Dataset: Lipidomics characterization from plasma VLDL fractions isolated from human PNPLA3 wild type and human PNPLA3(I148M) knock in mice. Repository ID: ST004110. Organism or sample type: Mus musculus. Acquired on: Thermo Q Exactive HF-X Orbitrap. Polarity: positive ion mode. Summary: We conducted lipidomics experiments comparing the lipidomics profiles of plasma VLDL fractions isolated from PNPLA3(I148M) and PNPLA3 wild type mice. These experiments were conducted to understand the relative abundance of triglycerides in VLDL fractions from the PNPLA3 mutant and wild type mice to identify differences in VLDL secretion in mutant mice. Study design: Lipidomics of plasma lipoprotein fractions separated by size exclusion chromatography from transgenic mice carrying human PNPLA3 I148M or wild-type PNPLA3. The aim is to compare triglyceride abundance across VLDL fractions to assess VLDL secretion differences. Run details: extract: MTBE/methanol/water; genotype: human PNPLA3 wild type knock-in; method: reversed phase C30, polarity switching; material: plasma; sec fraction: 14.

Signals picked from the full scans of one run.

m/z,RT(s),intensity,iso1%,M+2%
218.108,1130,1.1e5,-,-
315.123,1132,1.3e5,-,-
483.272,1132,1.1e5,-,-
270.143,1132,1.1e5,-,-
278.269,1132,1.1e5,-,-
665.600,1133,1.7e5,-,-
258.156,1133,1.6e5,-,-
740.579,1133,1.4e5,-,-
392.288,1133,1.4e5,-,-
267.144,1133,1.3e5,-,-
430.364,1133,1.3e5,-,-
279.144,1133,1.2e5,-,-
255.218,1133,2.1e5,-,-
353.193,1133,1.4e5,-,-
272.185,1133,1.3e5,-,-
208.145,1133,1.1e5,-,-
279.157,1134,1.4e5,-,-
265.127,1134,1.3e5,-,-
1071.940,1134,1.3e5,-,-
265.177,1134,1.3e5,-,-
302.234,1134,1.2e5,-,-
432.281,1135,1.8e5,-,-
606.602,1135,1.5e5,-,-
349.235,1135,1.2e5,-,-
660.610,1135,1.1e5,-,-
220.106,1135,1.1e5,-,-
364.305,1136,1.7e5,-,-
277.202,1136,1.3e5,-,-
283.070,1136,1.2e5,-,-
288.130,1136,9.4e4,-,-
770.690,1137,1.7e5,-,-
209.165,1137,1.5e5,-,-
222.135,1137,1.5e5,-,-
309.167,1137,1.3e5,-,-
419.315,1137,1.3e5,-,-
281.234,1137,1.2e5,-,-
732.548,1137,1.2e5,-,-
703.540,1137,1.1e5,-,-
413.324,1137,1.0e5,-,-
535.503,1137,1.0e5,-,-
368.316,1137,9.7e4,-,-
246.120,1138,1.1e5,-,-
270.156,1138,1.1e5,-,-
337.138,1138,1.1e5,-,-
229.191,1138,1.1e5,-,-
444.324,1138,9.5e4,-,-
323.219,1139,1.3e5,-,-
760.864,1139,1.3e5,-,-
311.208,1139,9.5e4,-,-
240.153,1140,1.1e5,-,-
210.099,1140,1.1e5,-,-
251.223,1140,9.7e4,-,-
477.478,1141,1.1e5,-,-
499.404,1141,1.0e5,-,-
211.169,1141,9.6e4,-,-
241.070,1142,1.4e5,-,-
406.293,1142,1.4e5,-,-
224.159,1143,1.0e5,-,-
725.688,1144,1.4e5,-,-
335.219,1144,1.3e5,-,-
483.272,1144,1.3e5,-,-
243.019,1144,1.2e5,-,-
706.594,1145,1.2e5,-,-
518.260,1145,1.2e5,-,-
248.112,1146,1.3e5,-,-
274.202,1146,1.1e5,-,-
266.148,1147,1.4e5,-,-
617.635,1147,1.4e5,-,-
557.446,1147,1.3e5,-,-
272.186,1147,1.2e5,-,-
240.108,1147,1.2e5,-,-
226.951,1148,3.0e5,-,-
309.203,1148,2.1e5,-,-
735.638,1148,1.8e5,-,-
305.157,1148,1.5e5,-,-
647.628,1148,1.5e5,-,-
740.701,1148,1.3e5,-,-
785.689,1148,1.3e5,-,-
264.181,1148,1.2e5,-,-
549.537,1148,1.2e5,-,-
282.192,1148,1.2e5,-,-
364.306,1148,1.1e5,-,-
297.167,1148,2.0e5,-,-
265.132,1148,1.6e5,-,-
592.568,1148,1.4e5,-,-
577.568,1148,1.1e5,-,-
267.193,1148,1.0e5,-,-
262.113,1149,1.4e5,-,-
659.514,1149,1.4e5,-,-
204.124,1149,1.3e5,-,-
245.136,1149,1.3e5,-,-
351.214,1149,1.2e5,-,-
275.147,1149,1.2e5,-,-
225.207,1149,1.1e5,-,-
293.197,1149,1.1e5,-,-
255.145,1150,1.5e5,-,-
337.160,1150,1.5e5,-,-
224.881,1150,1.2e5,-,-
1017.895,1151,3.7e5,60,-
995.912,1151,2.9e5,60,-
429.319,1151,2.0e5,-,-
372.280,1151,1.8e5,-,-
476.307,1151,1.5e5,-,-
315.123,1151,1.4e5,-,-
369.261,1151,1.3e5,-,-
261.242,1151,1.3e5,-,-
220.935,1151,1.2e5,-,-
266.223,1151,1.1e5,-,-
430.364,1151,1.1e5,-,-
341.266,1152,3.7e5,-,-
591.565,1153,3.1e5,-,-
224.150,1153,1.4e5,-,-
294.228,1153,1.1e5,-,-
740.579,1154,1.6e5,-,-
311.145,1154,1.5e5,-,-
499.404,1154,1.2e5,-,-
262.050,1154,1.1e5,-,-
444.324,1154,1.1e5,-,-
273.131,1155,1.1e5,-,-
321.204,1155,1.1e5,-,-
229.105,1156,1.5e5,-,-
222.171,1156,1.3e5,-,-
497.425,1157,1.2e5,-,-
413.324,1157,1.1e5,-,-
323.183,1158,1.9e5,-,-
483.272,1158,1.4e5,-,-
592.568,1158,1.4e5,-,-
299.219,1158,1.2e5,-,-
243.019,1158,1.2e5,-,-
748.522,1159,1.6e5,-,-
279.158,1159,1.5e5,-,-
761.672,1159,1.4e5,-,-
211.144,1159,1.4e5,-,-
286.238,1159,1.3e5,-,-
419.315,1159,1.3e5,-,-
261.196,1159,1.1e5,-,-
240.181,1159,1.0e5,-,-
709.614,1160,4.3e5,-,-
222.135,1160,1.4e5,-,-
278.269,1160,1.4e5,-,-
637.625,1160,1.4e5,-,-
740.701,1160,1.3e5,-,-
207.149,1160,1.3e5,-,-
333.240,1160,1.1e5,-,-
201.123,1160,1.0e5,-,-
203.150,1160,9.8e4,-,-
205.075,1161,2.5e5,-,-
337.138,1161,1.4e5,-,-
393.298,1161,9.7e4,-,-
270.156,1162,1.3e5,-,-
277.202,1162,1.3e5,-,-
513.420,1162,1.2e5,-,-
241.070,1162,1.1e5,-,-
634.633,1162,1.1e5,-,-
373.183,1162,1.1e5,-,-
233.154,1162,1.0e5,-,-
966.755,1162,2.6e5,82,52
562.576,1162,1.6e5,-,-
293.209,1162,1.5e5,-,-
466.375,1162,1.4e5,-,-
510.403,1162,1.3e5,-,-
327.202,1162,1.3e5,-,-
531.526,1162,1.3e5,-,-
261.242,1162,1.2e5,-,-
265.178,1162,1.2e5,-,-
343.154,1162,1.2e5,-,-
251.223,1162,1.1e5,-,-
243.091,1162,9.9e4,-,-
801.495,1163,1.4e5,-,-
210.085,1163,1.3e5,-,-
248.112,1163,1.2e5,-,-
814.715,1163,1.1e5,-,-
210.099,1164,1.3e5,-,-
592.567,1165,1.6e5,-,-
689.644,1165,1.5e5,-,-
302.234,1165,1.2e5,-,-
216.160,1166,1.4e5,-,-
235.192,1166,1.3e5,-,-
215.139,1166,1.0e5,-,-
916.740,1167,2.4e5,-,-
311.256,1167,2.0e5,-,-
735.638,1167,1.7e5,-,-
288.922,1167,1.5e5,-,-
751.633,1167,1.5e5,-,-
243.182,1167,1.4e5,-,-
212.176,1167,1.4e5,-,-
304.121,1167,1.1e5,-,-
759.674,1168,1.8e5,-,-
414.270,1168,1.7e5,-,-
338.108,1168,1.6e5,-,-
279.144,1168,1.5e5,-,-
281.160,1168,1.4e5,-,-
413.324,1168,1.3e5,-,-
224.879,1168,1.2e5,-,-
218.108,1168,1.2e5,-,-
315.122,1168,1.1e5,-,-
659.515,1169,1.5e5,-,-
233.154,1169,1.1e5,-,-
295.151,1169,1.1e5,-,-
267.157,1170,1.7e5,-,-
360.324,1171,1.6e5,-,-
672.527,1171,1.4e5,-,-
301.126,1172,1.4e5,-,-
725.688,1172,1.3e5,-,-
305.157,1172,1.2e5,-,-
225.207,1172,1.2e5,-,-
1071.940,1172,1.2e5,-,-
279.158,1173,1.4e5,-,-
561.572,1174,4.4e5,-,-
223.070,1174,1.6e5,-,-
408.333,1174,1.5e5,-,-
668.618,1174,1.4e5,-,-
335.978,1174,1.2e5,-,-
262.050,1174,1.1e5,-,-
259.152,1174,1.1e5,-,-
243.170,1174,1.0e5,-,-
947.711,1175,3.2e5,57,-
369.298,1175,2.2e5,-,-
240.190,1175,1.2e5,-,-
249.146,1175,1.1e5,-,-
867.728,1176,1.4e5,-,-
210.085,1176,1.4e5,-,-
294.228,1176,1.3e5,-,-
262.113,1176,1.2e5,-,-
801.494,1176,1.2e5,-,-
337.138,1176,1.0e5,-,-
228.146,1177,1.4e5,-,-
740.702,1177,1.3e5,-,-
267.193,1177,1.1e5,-,-
229.191,1177,1.1e5,-,-
415.303,1177,3.2e5,-,-
331.209,1177,1.7e5,-,-
214.180,1177,1.6e5,-,-
272.186,1177,1.4e5,-,-
341.112,1177,1.4e5,-,-
264.181,1177,1.3e5,-,-
333.240,1177,1.2e5,-,-
406.293,1177,1.1e5,-,-
269.161,1178,2.3e5,-,-
268.176,1178,2.2e5,-,-
221.101,1178,1.9e5,-,-
230.175,1178,1.4e5,-,-
201.160,1179,2.4e5,-,-
323.219,1179,1.3e5,-,-
202.144,1180,3.3e5,-,-
257.172,1180,1.6e5,-,-
338.217,1180,1.6e5,-,-
216.160,1180,1.4e5,-,-
688.521,1180,1.4e5,-,-
281.234,1180,1.4e5,-,-
251.223,1180,1.3e5,-,-
660.609,1180,1.3e5,-,-
816.709,1181,3.2e5,-,-
897.695,1181,2.9e5,-,-
341.230,1181,1.4e5,-,-
440.314,1181,1.3e5,-,-
713.657,1181,1.3e5,-,-
216.146,1181,1.2e5,-,-
866.724,1182,2.3e5,-,-
224.150,1182,1.8e5,-,-
542.427,1182,1.7e5,-,-
751.633,1182,1.5e5,-,-
243.182,1182,1.4e5,-,-
210.098,1182,1.2e5,-,-
689.643,1183,1.6e5,-,-
408.332,1183,1.5e5,-,-
263.187,1183,1.4e5,-,-
476.307,1183,1.3e5,-,-
248.112,1183,1.1e5,-,-
308.243,1184,2.1e5,-,-
452.358,1184,1.8e5,-,-
744.674,1184,1.7e5,-,-
246.120,1184,1.6e5,-,-
261.196,1184,1.4e5,-,-
365.192,1184,1.3e5,-,-
295.224,1184,1.1e5,-,-
705.591,1184,2.3e5,-,-
372.280,1184,1.9e5,-,-
513.420,1184,1.5e5,-,-
477.478,1184,1.4e5,-,-
315.123,1184,1.2e5,-,-
817.714,1185,2.0e5,-,-
791.692,1185,1.6e5,-,-
499.404,1185,1.2e5,-,-
202.138,1186,2.1e5,-,-
378.321,1186,1.5e5,-,-
272.155,1187,3.3e5,-,-
740.579,1187,1.9e5,-,-
766.718,1187,1.6e5,-,-
364.306,1187,1.5e5,-,-
275.147,1187,1.3e5,-,-
241.070,1187,1.3e5,-,-
438.228,1187,1.2e5,-,-
221.176,1188,1.9e5,-,-
327.178,1188,1.8e5,-,-
496.385,1188,1.5e5,-,-
281.172,1188,1.4e5,-,-
743.678,1188,1.1e5,-,-
307.188,1188,1.1e5,-,-
947.775,1189,1.6e5,-,-
430.364,1189,1.5e5,-,-
713.657,1189,1.5e5,-,-
549.537,1189,1.4e5,-,-
262.113,1189,1.1e5,-,-
245.161,1189,1.0e5,-,-
739.573,1190,3.7e5,-,-
973.727,1190,3.5e5,74,-
633.630,1190,2.3e5,-,-
620.599,1190,1.5e5,-,-
267.143,1190,1.3e5,-,-
297.203,1190,1.1e5,-,-
551.241,1191,2.2e5,-,-
271.177,1191,1.3e5,-,-
420.332,1191,1.8e5,-,-
847.679,1191,1.7e5,-,-
381.340,1191,1.5e5,-,-
476.307,1191,1.2e5,-,-
939.777,1192,2.1e5,-,-
251.125,1192,1.2e5,-,-
369.349,1192,1.1e5,-,-
989.794,1193,2.6e5,-,-
254.161,1193,1.6e5,-,-
343.246,1193,1.5e5,-,-
258.156,1193,1.2e5,-,-
278.269,1193,1.1e5,-,-
898.699,1194,1.8e5,-,-
365.192,1194,1.4e5,-,-
341.157,1194,1.3e5,-,-
513.420,1194,1.3e5,-,-
338.108,1194,1.1e5,-,-
661.662,1195,1.5e5,-,-
294.939,1196,1.9e5,-,-
295.213,1196,1.7e5,-,-
301.126,1196,1.6e5,-,-
270.142,1196,1.4e5,-,-
297.167,1196,1.4e5,-,-
279.158,1196,1.4e5,-,-
443.183,1197,3.5e5,-,-
344.176,1197,3.4e5,-,-
267.218,1197,3.2e5,-,-
942.755,1197,3.2e5,-,-
943.759,1197,3.1e5,-,-
269.172,1197,2.9e5,-,-
453.398,1197,1.6e5,-,-
286.238,1197,1.6e5,-,-
277.202,1197,1.3e5,-,-
222.135,1197,1.3e5,-,-
257.161,1198,2.2e5,-,-
966.796,1198,2.0e5,-,-
281.234,1198,1.5e5,-,-
341.112,1198,1.5e5,-,-
429.319,1198,1.4e5,-,-
341.230,1198,1.2e5,-,-
261.242,1198,2.0e5,-,-
354.285,1198,1.4e5,-,-
335.219,1198,1.4e5,-,-
897.765,1199,2.1e5,-,-
965.702,1199,2.0e5,-,-
483.272,1199,1.7e5,-,-
267.157,1199,1.6e5,-,-
311.145,1199,1.5e5,-,-
201.124,1199,1.4e5,-,-
246.120,1200,1.5e5,-,-
407.335,1200,1.3e5,-,-
766.720,1200,1.3e5,-,-
339.214,1200,1.2e5,-,-
255.145,1201,1.7e5,-,-
262.113,1201,1.4e5,-,-
283.224,1202,2.9e5,-,-
313.996,1202,2.0e5,-,-
814.715,1202,1.7e5,-,-
272.186,1202,1.4e5,-,-
688.522,1202,1.4e5,-,-
590.607,1202,1.2e5,-,-
320.256,1203,1.7e5,-,-
751.633,1203,1.6e5,-,-
364.305,1204,1.7e5,-,-
743.678,1204,1.4e5,-,-
338.108,1204,1.0e5,-,-
761.672,1205,1.8e5,-,-
263.149,1205,1.7e5,-,-
335.978,1205,1.4e5,-,-
901.718,1205,2.1e5,-,-
453.325,1205,1.6e5,-,-
215.139,1205,1.3e5,-,-
360.324,1205,9.8e4,-,-
965.793,1206,3.4e5,-,-
227.100,1206,3.3e5,-,-
373.183,1206,1.5e5,-,-
243.019,1206,1.1e5,-,-
235.130,1207,2.3e5,-,-
231.120,1207,2.1e5,-,-
319.284,1207,2.0e5,-,-
939.777,1207,1.8e5,-,-
477.478,1207,1.4e5,-,-
973.727,1208,3.8e5,67,56
437.193,1208,2.4e5,-,-
679.636,1208,2.0e5,-,-
421.352,1208,1.9e5,-,-
496.385,1208,1.8e5,-,-
